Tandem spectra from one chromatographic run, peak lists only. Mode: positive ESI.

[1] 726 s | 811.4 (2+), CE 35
mass/charge | intensity [%]
666.2 | 14
667.0 | 4
680.2 | 54
680.9 | 12
722.7 | 13
723.5 | 4
727.7 | 4
728.6 | 4
736.7 | 100
737.5 | 28
788.2 | 17
789.0 | 8
793.5 | 5
794.1 | 4
802.0 | 7
1065.6 | 6
1066.5 | 5
1164.5 | 13
1165.6 | 14
1166.6 | 4
1221.6 | 6
1222.6 | 7

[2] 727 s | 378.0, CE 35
mass/charge | intensity [%]
310.0 | 100

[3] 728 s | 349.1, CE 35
mass/charge | intensity [%]
185.1 | 9
187.1 | 9
287.1 | 10
289.1 | 3
303.1 | 3
317.1 | 100
331.2 | 3

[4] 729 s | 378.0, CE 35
mass/charge | intensity [%]
310.0 | 100

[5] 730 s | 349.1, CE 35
mass/charge | intensity [%]
185.1 | 11
187.1 | 9
249.1 | 2
287.2 | 18
289.2 | 2
303.1 | 3
317.1 | 100
331.2 | 5
340.5 | 3

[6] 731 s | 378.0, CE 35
mass/charge | intensity [%]
310.0 | 100

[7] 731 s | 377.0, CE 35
mass/charge | intensity [%]
308.0 | 32
309.0 | 100

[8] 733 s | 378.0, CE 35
mass/charge | intensity [%]
310.0 | 100

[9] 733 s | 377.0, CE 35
mass/charge | intensity [%]
308.0 | 30
309.0 | 100

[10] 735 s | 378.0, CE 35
mass/charge | intensity [%]
310.0 | 100

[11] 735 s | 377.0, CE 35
mass/charge | intensity [%]
308.0 | 30
309.0 | 100

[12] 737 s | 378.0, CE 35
mass/charge | intensity [%]
310.0 | 100

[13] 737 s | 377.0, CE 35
mass/charge | intensity [%]
308.0 | 29
309.0 | 100

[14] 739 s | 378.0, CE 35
mass/charge | intensity [%]
310.0 | 100

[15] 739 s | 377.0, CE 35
mass/charge | intensity [%]
308.0 | 30
309.0 | 100

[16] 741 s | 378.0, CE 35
mass/charge | intensity [%]
310.0 | 100

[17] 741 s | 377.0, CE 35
mass/charge | intensity [%]
308.0 | 30
309.0 | 100
331.0 | 2

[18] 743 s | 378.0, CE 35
mass/charge | intensity [%]
310.0 | 100

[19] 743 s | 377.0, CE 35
mass/charge | intensity [%]
308.0 | 30
309.0 | 100

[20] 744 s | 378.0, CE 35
mass/charge | intensity [%]
310.0 | 100

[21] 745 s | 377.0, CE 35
mass/charge | intensity [%]
308.0 | 33
309.0 | 100
331.0 | 3

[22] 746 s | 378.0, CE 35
mass/charge | intensity [%]
310.0 | 100

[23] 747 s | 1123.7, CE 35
mass/charge | intensity [%]
994.6 | 7
1037.6 | 4
1065.6 | 100
1066.6 | 3
1095.7 | 3
1105.7 | 24

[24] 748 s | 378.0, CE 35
mass/charge | intensity [%]
310.0 | 100

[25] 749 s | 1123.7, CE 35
mass/charge | intensity [%]
863.5 | 2
994.6 | 7
1037.6 | 4
1065.6 | 100
1066.7 | 3
1095.6 | 3
1105.7 | 24

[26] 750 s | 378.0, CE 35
mass/charge | intensity [%]
310.0 | 100

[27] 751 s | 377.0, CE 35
mass/charge | intensity [%]
308.0 | 29
309.0 | 100
331.0 | 2

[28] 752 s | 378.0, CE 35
mass/charge | intensity [%]
310.0 | 100

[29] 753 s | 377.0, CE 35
mass/charge | intensity [%]
308.0 | 29
309.0 | 100
331.0 | 3

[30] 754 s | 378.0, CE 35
mass/charge | intensity [%]
310.0 | 100

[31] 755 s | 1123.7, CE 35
mass/charge | intensity [%]
863.5 | 3
994.6 | 7
1037.6 | 4
1065.6 | 100
1066.7 | 3
1095.7 | 3
1105.7 | 25

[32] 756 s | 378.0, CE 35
mass/charge | intensity [%]
310.0 | 100

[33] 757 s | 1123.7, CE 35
mass/charge | intensity [%]
863.6 | 2
994.6 | 7
1037.7 | 4
1065.6 | 100
1066.7 | 2
1095.7 | 4
1105.7 | 25

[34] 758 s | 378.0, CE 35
mass/charge | intensity [%]
310.0 | 100

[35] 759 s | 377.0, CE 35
mass/charge | intensity [%]
308.0 | 34
309.0 | 100
331.0 | 3

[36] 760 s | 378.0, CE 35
mass/charge | intensity [%]
310.0 | 100

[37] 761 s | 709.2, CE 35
mass/charge | intensity [%]
327.2 | 10
387.1 | 11
405.1 | 100
593.1 | 18
691.1 | 12

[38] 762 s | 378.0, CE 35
mass/charge | intensity [%]
310.0 | 100

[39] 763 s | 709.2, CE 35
mass/charge | intensity [%]
241.1 | 2
327.1 | 10
387.2 | 12
405.2 | 100
593.2 | 19
691.2 | 11

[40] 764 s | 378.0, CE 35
mass/charge | intensity [%]
310.0 | 100

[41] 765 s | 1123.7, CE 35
mass/charge | intensity [%]
863.4 | 3
994.7 | 8
1037.6 | 4
1065.6 | 100
1066.7 | 3
1095.6 | 4
1105.7 | 24

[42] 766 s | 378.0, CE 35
mass/charge | intensity [%]
310.0 | 100

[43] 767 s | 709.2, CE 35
mass/charge | intensity [%]
327.1 | 9
387.1 | 12
405.2 | 100
593.2 | 17
691.2 | 14

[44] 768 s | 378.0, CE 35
mass/charge | intensity [%]
310.0 | 100

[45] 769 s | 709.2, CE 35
mass/charge | intensity [%]
327.2 | 8
387.1 | 11
405.2 | 100
593.1 | 17
691.1 | 13

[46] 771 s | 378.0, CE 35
mass/charge | intensity [%]
310.0 | 100

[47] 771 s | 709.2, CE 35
mass/charge | intensity [%]
327.1 | 7
387.3 | 11
405.1 | 100
545.2 | 2
593.1 | 16
691.1 | 13

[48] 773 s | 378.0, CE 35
mass/charge | intensity [%]
310.0 | 100

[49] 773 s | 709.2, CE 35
mass/charge | intensity [%]
327.2 | 7
387.1 | 12
405.1 | 100
593.1 | 16
691.1 | 12

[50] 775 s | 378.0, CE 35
mass/charge | intensity [%]
310.0 | 100

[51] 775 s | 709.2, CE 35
mass/charge | intensity [%]
327.2 | 7
387.1 | 12
405.1 | 100
593.1 | 17
691.1 | 13

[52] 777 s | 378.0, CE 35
mass/charge | intensity [%]
310.0 | 100

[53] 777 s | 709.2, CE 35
mass/charge | intensity [%]
327.1 | 6
387.1 | 12
405.1 | 100
593.2 | 15
691.1 | 12

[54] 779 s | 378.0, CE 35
mass/charge | intensity [%]
310.0 | 100

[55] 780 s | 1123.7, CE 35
mass/charge | intensity [%]
863.5 | 2
994.6 | 8
1037.6 | 4
1065.6 | 100
1066.7 | 3
1095.7 | 3
1105.6 | 25

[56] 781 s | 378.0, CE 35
mass/charge | intensity [%]
310.0 | 100

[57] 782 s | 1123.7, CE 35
mass/charge | intensity [%]
863.6 | 2
994.6 | 7
1037.7 | 4
1065.6 | 100
1066.7 | 3
1095.7 | 4
1105.6 | 24

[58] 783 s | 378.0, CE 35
mass/charge | intensity [%]
310.0 | 100

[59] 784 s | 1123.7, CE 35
mass/charge | intensity [%]
863.4 | 3
994.6 | 7
1037.7 | 4
1065.6 | 100
1066.7 | 2
1095.7 | 4
1105.7 | 24

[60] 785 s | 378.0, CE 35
mass/charge | intensity [%]
310.0 | 100

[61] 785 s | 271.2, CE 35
mass/charge | intensity [%]
100.9 | 3
135.1 | 10
137.2 | 5
141.1 | 15
147.2 | 4
152.2 | 6
168.0 | 3
189.9 | 5
198.6 | 8
206.9 | 4
210.2 | 3
211.2 | 4
225.0 | 22
227.2 | 4
229.9 | 16
235.2 | 12
243.1 | 12
244.3 | 8
253.1 | 55
254.0 | 100
260.9 | 3
262.2 | 27

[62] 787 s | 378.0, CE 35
mass/charge | intensity [%]
310.0 | 100

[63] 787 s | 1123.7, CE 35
mass/charge | intensity [%]
863.5 | 3
994.6 | 7
1037.6 | 4
1065.6 | 100
1066.6 | 3
1095.6 | 3
1105.7 | 23

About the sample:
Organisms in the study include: Glycyrrhiza glabra, Glycyrrhiza pallidiflora, Glycyrrhiza uralensis
MS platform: LTQ-FT (Thermo Fisher Scientific)
Run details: tissue: leaf; organism: Glycyrrhiza uralensis; isolate: KDRI2022_SE34_GU0001
Project: Comparison of leaf metabolits among Glycyrrhiza species
Repository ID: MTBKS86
